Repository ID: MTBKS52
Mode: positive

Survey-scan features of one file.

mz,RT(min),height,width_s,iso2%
704.689,17.51,6.1e1,7,-
677.650,17.51,6.0e1,11,-
560.512,17.51,5.4e1,11,-
696.639,17.51,4.8e1,4,-
663.462,17.51,3.8e1,3,-
558.493,17.51,3.5e1,7,-
555.560,17.51,3.4e1,6,-
742.639,17.51,3.4e1,3,-
313.237,17.51,2.8e1,11,-
406.332,17.51,2.7e1,11,-
555.453,17.51,2.3e1,8,-
577.543,17.52,6.5e1,7,-
600.543,17.52,5.9e1,4,-
734.716,17.52,5.8e1,9,-
569.569,17.52,4.7e1,3,-
586.523,17.52,4.2e1,6,-
699.651,17.52,4.0e1,4,-
401.289,17.52,3.4e1,6,-
509.477,17.52,3.2e1,10,-
747.567,17.52,3.1e1,7,-
727.655,17.52,2.7e1,3,-
576.537,17.53,7.2e1,2,-
550.525,17.53,6.9e1,6,-
575.515,17.53,5.6e1,6,-
510.492,17.53,5.2e1,5,-
675.646,17.53,5.1e1,5,-
705.685,17.53,4.6e1,6,-
584.503,17.53,3.8e1,6,-
584.618,17.53,3.5e1,6,-
627.549,17.53,3.5e1,3,-
355.283,17.53,1.6e1,11,-
720.711,17.54,5.3e1,6,-
699.625,17.54,3.9e1,5,-
533.486,17.54,3.4e1,3,-
583.597,17.54,3.1e1,3,-
694.504,17.54,2.2e1,5,-
702.663,17.55,7.0e1,2,-
565.535,17.55,6.2e1,11,-
614.548,17.55,6.1e1,2,-
682.629,17.55,5.8e1,5,-
673.624,17.55,5.7e1,11,-
524.512,17.55,5.2e1,16,-
726.659,17.55,3.4e1,7,-
136.022,17.55,2.1e1,8,-
649.635,17.55,6.9e1,3,-
611.626,17.55,4.7e1,5,-
587.523,17.55,4.6e1,3,-
750.720,17.55,3.7e1,7,-
746.736,17.55,3.4e1,4,-
713.644,17.55,3.2e1,5,-
265.966,17.55,2.2e1,8,-
504.446,17.55,2.0e1,6,-
419.316,17.55,2.0e1,3,-
588.541,17.56,5.9e1,4,-
730.691,17.56,5.3e1,5,-
534.495,17.56,4.7e1,8,-
525.513,17.56,3.8e1,7,-
478.430,17.56,2.8e1,2,-
339.343,17.56,2.7e1,6,-
112.087,17.56,1.9e1,6,-
707.466,17.56,1.8e1,5,-
457.339,17.56,1.4e1,5,-
690.658,17.57,7.2e1,4,-
712.659,17.57,5.0e1,14,-
612.619,17.57,3.8e1,4,-
775.761,17.57,1.9e1,4,-
701.646,17.58,4.3e1,4,-
597.612,17.58,3.4e1,3,-
507.462,17.58,3.0e1,4,-
102.091,17.58,2.8e1,11,-
102.128,17.59,6.5e1,7,-
687.644,17.59,4.6e1,8,-
357.255,17.59,4.4e1,6,-
546.495,17.59,4.1e1,5,-
494.476,17.59,2.8e1,5,-
341.265,17.59,1.9e1,14,-
686.647,17.60,5.9e1,6,-
128.144,17.60,5.4e1,4,-
589.532,17.60,5.2e1,6,-
718.715,17.60,4.6e1,4,-
584.607,17.60,3.9e1,4,-
169.169,17.60,2.7e1,3,-
519.459,17.60,2.7e1,7,-
533.362,17.60,2.7e1,4,-
143.154,17.60,2.4e1,2,-
751.710,17.60,2.3e1,5,-
601.536,17.61,5.1e1,5,-
526.532,17.61,4.9e1,8,-
625.634,17.61,4.6e1,6,-
643.588,17.61,4.6e1,3,-
445.320,17.61,4.3e1,13,-
487.365,17.61,3.9e1,2,-
413.265,17.61,3.8e1,8,-
116.109,17.61,3.4e1,5,-
765.524,17.61,2.9e1,3,-
399.302,17.61,2.6e1,4,-
326.873,17.61,1.6e1,5,-
139.123,17.61,1.6e1,3,-
481.445,17.61,1.5e1,4,-
141.138,17.61,7.1e1,4,-
